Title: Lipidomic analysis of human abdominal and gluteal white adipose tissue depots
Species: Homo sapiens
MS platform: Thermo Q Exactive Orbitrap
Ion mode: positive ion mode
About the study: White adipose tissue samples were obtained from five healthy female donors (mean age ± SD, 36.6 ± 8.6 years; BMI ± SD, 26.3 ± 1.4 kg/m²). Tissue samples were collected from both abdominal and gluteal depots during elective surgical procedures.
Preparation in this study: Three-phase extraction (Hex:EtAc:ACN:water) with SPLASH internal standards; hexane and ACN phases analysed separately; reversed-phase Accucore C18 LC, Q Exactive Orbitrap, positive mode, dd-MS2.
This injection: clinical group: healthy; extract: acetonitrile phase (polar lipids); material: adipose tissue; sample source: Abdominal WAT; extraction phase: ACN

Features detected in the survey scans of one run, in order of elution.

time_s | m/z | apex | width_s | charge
708 | 820.5258 | 2.1e5 | 11 | -
708 | 392.2661 | 1.4e5 | 207 | -
708 | 924.4949 | 1.3e5 | 19 | -
708 | 866.5861 | 9.2e4 | 11 | -
708 | 527.4046 | 8.4e4 | 32 | -
708 | 804.5522 | 7.8e4 | 19 | -
711 | 820.6220 | 5.9e5 | 29 | 1
711 | 744.5215 | 2.7e5 | 21 | 1
711 | 902.5860 | 2.1e5 | 13 | -
711 | 469.3934 | 7.9e4 | 11 | -
714 | 834.5602 | 3.8e5 | 19 | 1
714 | 797.6554 | 3.1e5 | 32 | 1
714 | 356.9096 | 8.0e4 | 21 | -
714 | 273.1852 | 7.9e4 | 24 | -
714 | 586.5432 | 7.5e4 | 19 | -
714 | 552.1992 | 7.2e4 | 27 | -
714 | 457.2737 | 7.0e4 | 27 | -
714 | 306.8522 | 6.8e4 | 19 | -
716 | 822.6372 | 5.0e5 | 40 | 1
716 | 575.4924 | 3.0e5 | 16 | -
716 | 744.6473 | 2.7e5 | 16 | -
716 | 1126.8031 | 1.7e5 | 24 | -
716 | 1132.7667 | 1.6e5 | 24 | -
716 | 984.7071 | 1.4e5 | 21 | -
716 | 772.5426 | 1.3e5 | 27 | -
716 | 902.5497 | 1.2e5 | 11 | -
716 | 702.8654 | 1.1e5 | 29 | -
716 | 417.3015 | 8.2e4 | 13 | -
719 | 824.6162 | 4.2e5 | 16 | 1
719 | 624.8478 | 1.1e5 | 29 | -
719 | 700.5751 | 1.1e5 | 40 | -
719 | 385.1791 | 9.6e4 | 29 | -
719 | 408.2309 | 9.5e4 | 310 | -
719 | 439.1509 | 9.1e4 | 37 | -
719 | 593.9442 | 9.0e4 | 45 | -
719 | 290.8669 | 8.6e4 | 29 | -
719 | 358.8543 | 6.2e4 | 21 | -
722 | 958.6899 | 2.7e5 | 11 | -
722 | 660.5574 | 2.3e5 | 19 | -
722 | 436.8714 | 1.2e5 | 29 | -
722 | 369.8882 | 9.2e4 | 24 | -
722 | 505.8655 | 7.7e4 | 24 | -
722 | 692.8342 | 7.2e4 | 13 | -
724 | 794.5717 | 3.4e5 | 11 | -
724 | 848.6534 | 1.5e5 | 21 | 1
724 | 504.8606 | 8.7e4 | 24 | -
724 | 311.9296 | 8.4e4 | 32 | -
727 | 792.5535 | 2.5e5 | 11 | -
727 | 675.5188 | 2.1e5 | 27 | -
727 | 840.5741 | 1.8e5 | 13 | -
727 | 670.5641 | 1.6e5 | 48 | -
727 | 804.5894 | 1.0e5 | 11 | -
730 | 639.4980 | 2.6e5 | 11 | -
730 | 1131.7610 | 2.1e5 | 13 | -
730 | 659.2880 | 1.6e5 | 195 | -
730 | 464.3749 | 1.1e5 | 235 | -
730 | 255.1597 | 9.0e4 | 334 | -
732 | 584.5264 | 4.8e5 | 13 | 1
732 | 932.4990 | 3.6e5 | 16 | 1
732 | 605.4553 | 3.3e5 | 11 | -
732 | 744.1718 | 3.0e5 | 16 | 1
732 | 860.6164 | 2.6e5 | 11 | -
732 | 665.5130 | 2.3e5 | 19 | -
732 | 960.7076 | 2.0e5 | 11 | -
732 | 266.1730 | 1.9e5 | 102 | -
732 | 836.5750 | 1.8e5 | 13 | -
732 | 682.3654 | 1.3e5 | 115 | -
732 | 1068.4758 | 1.0e5 | 11 | -
732 | 404.3016 | 8.0e4 | 56 | -
732 | 289.2742 | 6.9e4 | 27 | -
735 | 800.5590 | 5.8e5 | 13 | 1
735 | 365.2780 | 2.7e5 | 59 | -
735 | 814.4966 | 2.6e5 | 16 | -
735 | 822.5997 | 2.4e5 | 14 | -
735 | 752.6321 | 2.2e5 | 11 | -
735 | 822.5405 | 2.0e5 | 16 | -
735 | 854.4818 | 1.9e5 | 11 | -
735 | 881.5021 | 1.8e5 | 11 | -
735 | 1000.4875 | 1.6e5 | 11 | -
735 | 860.5755 | 1.6e5 | 11 | -
735 | 453.4427 | 1.6e5 | 11 | -
735 | 696.6522 | 1.4e5 | 14 | -
735 | 882.4832 | 1.0e5 | 11 | -
735 | 696.5800 | 1.0e5 | 19 | -
735 | 363.2283 | 1.0e5 | 89 | -
735 | 257.0999 | 7.2e4 | 19 | -
735 | 573.4936 | 6.5e4 | 35 | -
738 | 934.6905 | 2.4e5 | 11 | -
738 | 311.2575 | 7.6e4 | 29 | -
740 | 676.5278 | 2.5e5 | 16 | -
740 | 657.4880 | 1.4e5 | 11 | -
740 | 288.2538 | 8.4e4 | 38 | -
740 | 281.1745 | 8.4e4 | 53 | -
743 | 864.6511 | 1.3e5 | 22 | -
743 | 414.1838 | 8.4e4 | 351 | -
746 | 732.5906 | 2.5e5 | 24 | 1
746 | 372.1367 | 1.0e5 | 508 | -
746 | 637.9708 | 7.0e4 | 43 | -
748 | 631.4927 | 3.1e5 | 16 | 1
748 | 631.4709 | 3.0e5 | 19 | -
